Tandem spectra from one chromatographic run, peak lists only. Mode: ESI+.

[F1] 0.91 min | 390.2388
m/z,Int.
57.0726,3
116.9707,7
117.9700,3
195.0362,14
196.0402,12
196.0753,3
248.1015,2
271.9408,4
288.1696,4
289.9583,2
306.1833,8
316.1530,6
329.9606,4
329.9830,2
372.0598,3
372.2285,39
373.2491,4
390.2372,100

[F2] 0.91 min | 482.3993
m/z,Int.
89.0614,16
133.0847,18
177.1075,12
195.0392,15
283.1749,74
288.2526,68
385.2922,33
402.2608,11
422.1993,5
447.2993,9
465.3520,17
465.3810,27
482.3990,100

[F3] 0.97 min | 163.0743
m/z,Int.
51.0258,9
77.0404,61
105.0338,100
163.0764,93

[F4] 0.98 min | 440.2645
m/z,Int.
57.0749,7
113.1375,41
117.0103,9
119.0888,5
180.9823,100
198.9894,40
311.1962,23
413.9644,9

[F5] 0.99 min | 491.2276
m/z,Int.
59.0625,28
116.9706,2
195.0392,1
324.9650,5
348.9482,2
394.3531,15
430.9652,9
474.2354,2
480.3298,7
491.2314,100

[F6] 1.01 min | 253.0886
m/z,Int.
59.0627,39
116.9680,62
134.9788,10
195.0354,100
253.0891,12

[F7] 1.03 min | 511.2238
m/z,Int.
119.0877,13
255.0810,6
275.0705,7
333.1246,5
390.9817,13
393.1436,31
405.2221,10
433.1775,11
434.2555,34
478.3219,100
511.2252,81

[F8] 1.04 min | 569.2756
m/z,Int.
59.0631,11
184.0694,1
184.0786,1
185.0765,1
291.2308,1
487.3741,1
489.3192,14
560.3925,1
569.2762,100

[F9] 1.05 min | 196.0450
m/z,Int.
69.9623,7
71.9407,6
88.9372,14
89.9435,5
92.9288,6
113.9514,33
114.9517,14
115.9535,5
116.9677,100
117.9711,77
131.9583,7
131.9658,4
134.9802,7
135.9791,5
152.9923,5
153.9890,6
154.9777,51

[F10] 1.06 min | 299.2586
m/z,Int.
57.0736,14
96.9498,13
98.9725,13
121.1040,16
130.9378,100
136.9344,26
149.1294,12
153.0167,21
159.0314,12
187.0012,96
187.0212,10
217.0171,48
238.9971,81
243.0671,38
281.2379,12
281.2546,40
282.2755,44
299.2580,64

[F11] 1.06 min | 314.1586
m/z,Int.
91.0551,96
92.0579,46
121.0270,5
149.0223,100
150.0253,71
205.0869,23
206.0865,27
261.2137,11
279.2327,10
297.1785,6
297.2296,6
297.2401,12

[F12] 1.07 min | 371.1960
m/z,Int.
59.0626,100
195.0381,5
268.2637,22
275.2740,5
371.1914,42

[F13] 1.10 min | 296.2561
m/z,Int.
149.0229,100
205.0852,13
279.1599,17
296.2563,26

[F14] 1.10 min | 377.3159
m/z,Int.
98.9759,5
214.9520,7
256.9634,100
274.9734,33
304.2263,16
316.9886,4
377.3155,42

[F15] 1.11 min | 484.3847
m/z,Int.
85.1004,3
89.0596,7
133.0855,9
175.0144,3
177.1079,3
231.0845,7
273.2388,3
273.2458,3
283.1835,3
327.1896,6
355.1975,10
411.2651,33
467.2029,3
467.2547,3
467.3559,65
484.3820,100

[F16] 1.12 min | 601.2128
m/z,Int.
119.0912,5
133.0864,3
184.0754,15
335.1138,12
377.0551,59
455.0954,5
455.1225,5
483.1383,5
495.1217,19
495.1396,15
495.2276,5
496.9313,5
573.1770,10
592.3766,16
601.2066,100

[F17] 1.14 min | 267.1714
m/z,Int.
80.9743,7
98.9852,100
155.0487,23
211.1099,16

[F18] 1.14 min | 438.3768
m/z,Int.
89.0603,16
133.0847,23
143.1161,5
177.0999,5
239.1475,100
244.2572,13
256.9591,15
257.9738,13
274.9711,10
378.1188,24
380.2477,4
403.2571,12
421.2879,17
421.3459,21
421.3635,34
438.3809,100

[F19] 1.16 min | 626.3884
m/z,Int.
184.0731,34
503.1874,16
564.2452,13
568.3384,100
626.3833,24

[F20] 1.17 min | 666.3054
m/z,Int.
104.1102,2
117.0926,1
367.1956,20
503.1811,6
547.1926,6
550.2589,12
606.2887,35
666.3123,100

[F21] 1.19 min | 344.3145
m/z,Int.
152.0622,9
153.0705,6
215.0262,11
251.0499,7
255.2296,22
267.1924,5
327.0770,100
327.1965,4
344.3139,18

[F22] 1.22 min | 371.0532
m/z,Int.
59.0618,4
116.9658,28
184.8553,5
195.0338,50
293.0097,7
311.0002,7
328.9971,10
329.0042,16
371.0540,100

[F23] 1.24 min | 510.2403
m/z,Int.
119.0868,5
375.1333,20
415.1679,14
493.2128,100

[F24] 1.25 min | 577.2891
m/z,Int.
59.0629,23
195.0320,16
298.9547,2
374.9450,8
436.2747,2
454.9113,17
456.9197,4
456.9363,3
560.3795,9
577.2903,100

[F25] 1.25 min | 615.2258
m/z,Int.
119.0898,4
377.0563,20
421.2326,21
455.0920,9
455.1035,10
495.1289,22
573.1771,100
615.2275,22

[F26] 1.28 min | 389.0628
m/z,Int.
116.9688,31
134.9783,6
195.0360,100
371.0500,21
389.0578,7

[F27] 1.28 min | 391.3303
m/z,Int.
95.0852,2
123.1145,3
123.1245,3
149.0240,23
149.0441,3
167.0370,4
195.0352,3
196.0436,7
224.9723,7
252.1939,5
272.2329,2
290.2588,2
318.2401,34
331.2405,4
356.2784,7
374.2367,4
374.3061,5
391.3305,100

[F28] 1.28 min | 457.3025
m/z,Int.
59.0631,27
216.9482,5
232.9837,2
234.8969,7
256.9638,30
276.9523,8
314.9779,6
314.9908,13
337.2034,32
337.2290,12
354.9785,12
355.2239,12
396.9801,16
396.9974,21
423.2426,13
440.2681,14
457.2993,100

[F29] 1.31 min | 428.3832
m/z,Int.
59.0627,100
121.1027,6
205.8764,15
245.9213,16
307.9828,9
411.2778,10
428.3847,52

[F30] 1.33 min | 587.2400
m/z,Int.
59.0628,12
184.0722,3
195.0298,1
195.0447,1
246.9427,1
393.3502,2
415.2558,1
483.1851,1
513.1896,1
587.2441,100

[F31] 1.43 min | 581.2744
m/z,Int.
59.0631,13
195.0378,5
353.9523,1
372.9012,6
372.9803,1
432.9518,3
460.9323,7
461.1686,12
476.9924,7
479.1618,9
501.3543,2
501.3663,5
501.3882,7
581.2765,100

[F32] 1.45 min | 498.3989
m/z,Int.
89.0631,5
124.9986,5
133.0835,9
177.1163,4
184.0735,75
185.0782,30
186.0778,39
327.1841,5
372.9672,17
390.9698,9
457.2005,3
480.3237,8
480.3481,8
481.3780,23
498.4031,100

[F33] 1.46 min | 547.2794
m/z,Int.
59.0626,17
89.0622,2
177.1149,2
184.0716,7
185.0769,3
217.0073,2
291.2308,3
315.1856,2
383.1463,4
404.2318,2
425.1459,2
427.0100,4
529.3645,3
529.3881,2
530.1978,2
530.2560,2
530.3730,12
547.2771,100

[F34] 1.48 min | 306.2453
m/z,Int.
55.0567,14
55.0618,16
57.0714,21
113.0596,18
116.9712,5
121.0326,100
145.1280,15
227.1889,13
227.2008,66
271.1255,7
306.2498,59

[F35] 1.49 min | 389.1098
m/z,Int.
116.9677,36
134.9802,6
195.0363,100
371.0574,22

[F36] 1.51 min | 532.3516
m/z,Int.
89.0598,4
133.0868,13
239.1479,8
285.2729,8
389.2625,5
391.2672,5
435.3658,100
435.3920,9
452.3919,83
452.4315,8
515.3635,5
532.3582,54

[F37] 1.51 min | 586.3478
m/z,Int.
184.0729,50
195.0330,2
333.8810,3
392.3170,11
392.3435,18
465.1518,6
586.3432,100

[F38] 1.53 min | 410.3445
m/z,Int.
57.0714,7
71.0872,4
89.0593,6
113.1334,6
133.0845,6
149.0224,100
155.0122,4
167.0350,13
239.1487,10
243.2345,5
250.1819,5
350.1825,4
368.1758,4
374.2963,5
393.2272,54
393.3224,63
410.3459,33

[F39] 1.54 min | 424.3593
m/z,Int.
59.0618,7
89.0621,21
133.0874,24
149.0213,27
177.1140,5
230.2482,14
239.1493,100
241.9346,6
296.9632,4
371.2948,5
389.3014,13
406.3165,5
407.2573,8
407.2780,8
407.3100,9
407.3354,62
407.3565,5

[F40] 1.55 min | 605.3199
m/z,Int.
59.0629,9
217.0165,14
217.0988,3
411.0466,18
412.9519,2
441.3168,3
485.0025,1
543.0978,2
588.4291,2
605.3213,100

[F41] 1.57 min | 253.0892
m/z,Int.
59.0628,38
116.9676,63
134.9787,5
195.0349,100
253.0879,10

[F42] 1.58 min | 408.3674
m/z,Int.
59.0622,7
93.0359,4
113.1359,4
123.1234,2
149.0244,23
195.1237,30
214.2503,4
225.0512,9
335.2900,7
391.2820,31
391.3353,23
408.3640,100

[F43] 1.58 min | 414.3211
m/z,Int.
71.0885,8
89.0624,8
121.0650,19
133.0874,7
165.0906,18
247.2081,10
271.1538,95
293.0055,13
311.0110,6
397.2908,100
414.3207,54

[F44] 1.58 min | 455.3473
m/z,Int.
59.0637,24
119.0823,13
290.9463,20
313.2764,62
314.2796,100
335.0497,14
455.3459,42

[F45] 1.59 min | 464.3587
m/z,Int.
59.0630,32
171.1359,36
300.2527,32
341.0112,51
429.0907,58
429.1126,77
464.3647,100

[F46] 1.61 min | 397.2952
m/z,Int.
59.0634,9
121.0654,11
149.0219,23
150.0260,34
173.1545,10
216.9515,57
234.9613,15
256.9663,100
262.1508,8
271.1523,16
276.9382,12
277.0209,16
295.0403,8
316.9924,9
317.0313,48
379.3004,10
380.2099,12
397.3001,41

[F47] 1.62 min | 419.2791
m/z,Int.
149.0287,2
195.0423,3
298.9491,6
298.9622,4
318.1686,4
338.9626,4
338.9846,3
346.2888,8
402.2420,47
419.2797,100

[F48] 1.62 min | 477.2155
m/z,Int.
59.0633,10
119.0813,11
195.0380,10
215.0502,100
333.1144,12

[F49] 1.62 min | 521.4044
m/z,Int.
59.0641,12
116.9647,10
119.0833,6
195.0298,6
195.0374,26
207.1133,6
249.1134,5
308.1953,42
308.2230,6
327.2431,8
374.2422,26
392.2575,44
486.3708,84
504.2490,41
504.3803,100
521.4064,18

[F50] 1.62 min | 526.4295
m/z,Int.
89.0629,13
133.0883,42
177.1131,18
195.0390,27
327.2051,65
331.0916,10
368.2000,5
385.2705,100
466.1421,36
466.1730,24
509.4164,9

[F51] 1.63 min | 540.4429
m/z,Int.
89.0600,29
133.0853,23
177.1225,8
184.0752,15
195.0311,8
239.1559,9
241.2180,13
327.1997,100
327.2265,15
343.0098,11
346.2613,11
346.3361,5
367.1944,86
437.2021,100
523.2320,97
523.3096,19
523.4000,39
529.7589,26

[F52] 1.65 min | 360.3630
m/z,Int.
77.0506,6
105.0326,7
117.0710,3
119.0857,30
163.0759,53
163.0982,4
171.1052,12
214.9529,18
240.2676,9
247.2085,3
299.9854,5
325.1908,4
343.1036,4
343.1616,22
343.2508,7
360.3633,100

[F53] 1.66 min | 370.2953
m/z,Int.
71.0881,5
85.1033,5
89.0628,5
121.0672,18
127.1488,5
133.0868,8
165.0908,10
227.1285,100
335.2844,11
352.2004,9
352.3302,5
353.1837,5
353.2646,31
370.2953,47

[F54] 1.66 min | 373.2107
m/z,Int.
253.2421,3
283.2615,12
284.2644,31
312.9640,1
313.2177,2
356.1104,4
373.2099,100

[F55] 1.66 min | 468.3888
m/z,Int.
89.0591,17
133.0872,21
177.1141,26
195.0322,12
274.2799,27
283.1742,100
339.2820,5
410.1660,12
415.3328,6
424.1661,6
451.3707,23
451.3932,9
468.3842,91

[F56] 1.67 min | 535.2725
m/z,Int.
59.0632,58
104.1097,29
116.9702,19
164.9255,7
195.0338,88
206.9832,58
299.1170,20
363.1784,22
367.1915,22
414.9567,93
432.9618,72
473.1611,56
474.9459,12
476.2235,100

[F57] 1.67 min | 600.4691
m/z,Int.
85.1023,2
89.0595,3
133.0854,3
177.1110,1
184.0713,4
257.2509,2
405.3467,5
406.3445,12
406.3622,7
415.2249,2
415.2538,11
415.3198,2
437.2094,3
518.3208,14
540.2947,3
559.1481,4
583.4398,31
600.4652,100

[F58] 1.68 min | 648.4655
m/z,Int.
89.0643,2
133.0844,5
184.0713,5
195.0310,1
305.2552,5
425.2553,3
613.4132,1
631.4288,20
648.4681,100

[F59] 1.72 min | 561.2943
m/z,Int.
59.0636,18
195.0350,1
232.9935,3
367.1992,11
404.2371,1
501.1436,2
503.2467,1
559.4977,2
561.2971,100

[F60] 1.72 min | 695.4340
m/z,Int.
184.0737,19
185.0750,11
367.1959,100
545.1660,6
589.1335,13
613.2126,18
695.4312,8

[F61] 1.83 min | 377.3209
m/z,Int.
123.1175,5
256.9632,100
274.9739,36
316.9871,5
317.0222,4

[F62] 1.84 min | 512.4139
m/z,Int.
86.0987,4
125.0004,7
184.0736,100
185.0754,44
186.0764,39
327.1996,7
494.3457,6
495.3855,7
512.4134,35

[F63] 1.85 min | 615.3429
m/z,Int.
195.0348,9
390.9691,5
415.2423,5
421.2298,27
421.2646,7
421.3834,8
452.9435,13
473.2791,7
474.2667,9
497.2944,9
509.0440,6
509.1428,10
532.3328,6
533.3405,12
553.1974,6
555.1992,10
597.4641,6
615.3398,100

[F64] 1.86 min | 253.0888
m/z,Int.
59.0634,42
116.9682,68
134.9780,7
195.0367,100
253.0909,10

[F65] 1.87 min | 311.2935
m/z,Int.
83.0878,2
95.0933,14
137.0959,5
146.8752,13
148.8862,15
151.1485,8
221.1068,34
232.9840,19
250.9941,28
277.1804,10
292.9948,16
293.1925,11
294.2011,25
311.2945,100

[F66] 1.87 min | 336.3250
m/z,Int.
55.0696,5
59.0629,100
67.0690,5
79.0587,8
83.0845,7
89.0607,17
93.0721,6
95.0840,8
109.0996,10
119.0821,7
123.1205,7
151.0958,35
216.9492,9
275.9808,20
301.2844,57
319.2783,27
319.2938,91

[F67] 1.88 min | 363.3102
m/z,Int.
59.0589,4
59.0668,17
89.0569,6
133.0870,7
200.9448,18
201.0449,23
242.9710,60
251.0331,15
251.0489,42
261.0074,10
277.0358,21
303.0098,6
304.2492,6
363.3135,100

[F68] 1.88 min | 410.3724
m/z,Int.
57.0690,8
59.0641,21
71.0875,10
113.1351,6
115.0748,7
149.0237,100
167.0379,8
261.1511,4
279.1611,9
350.1949,8
374.2967,39
375.2551,8
393.2286,55
393.2418,28
410.3669,15

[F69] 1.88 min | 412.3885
m/z,Int.
59.0631,100
87.0466,6
149.0198,8
217.0196,39
218.0193,27
218.0358,7
232.9819,16
250.9870,8
310.9695,9
374.2966,25
395.2550,40
395.3162,10
412.3944,73

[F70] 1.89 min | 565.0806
m/z,Int.
116.9703,5
184.0731,5
195.0338,22
268.9472,4
310.9995,5
329.0063,15
371.0536,100
417.1666,5
565.0800,16

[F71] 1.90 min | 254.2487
m/z,Int.
59.0630,24
60.0629,14
100.0774,6
116.9671,43
117.9697,27
134.9774,4
135.9812,4
195.0350,47
196.0380,81
237.1671,5
254.2478,100

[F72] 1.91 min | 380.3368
m/z,Int.
89.0594,10
133.0842,10
177.1102,8
195.1210,15
213.2243,4
251.0459,68
320.1958,16
363.1729,9
363.3084,100
380.3320,35

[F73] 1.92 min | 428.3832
m/z,Int.
59.0628,32
71.0878,2
89.0615,2
265.9736,2
271.1508,5
307.9826,2
309.2791,33
411.3100,9
428.3801,100

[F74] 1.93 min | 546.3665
m/z,Int.
89.0599,5
133.0851,14
195.0355,13
239.1469,7
321.2136,5
335.2553,5
449.3798,77
466.4074,100
468.9518,5
546.3662,18

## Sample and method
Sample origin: Mus musculus
Method: positive ion mode
Health: control
Material: Retina
Genotype: db/m control
Dataset: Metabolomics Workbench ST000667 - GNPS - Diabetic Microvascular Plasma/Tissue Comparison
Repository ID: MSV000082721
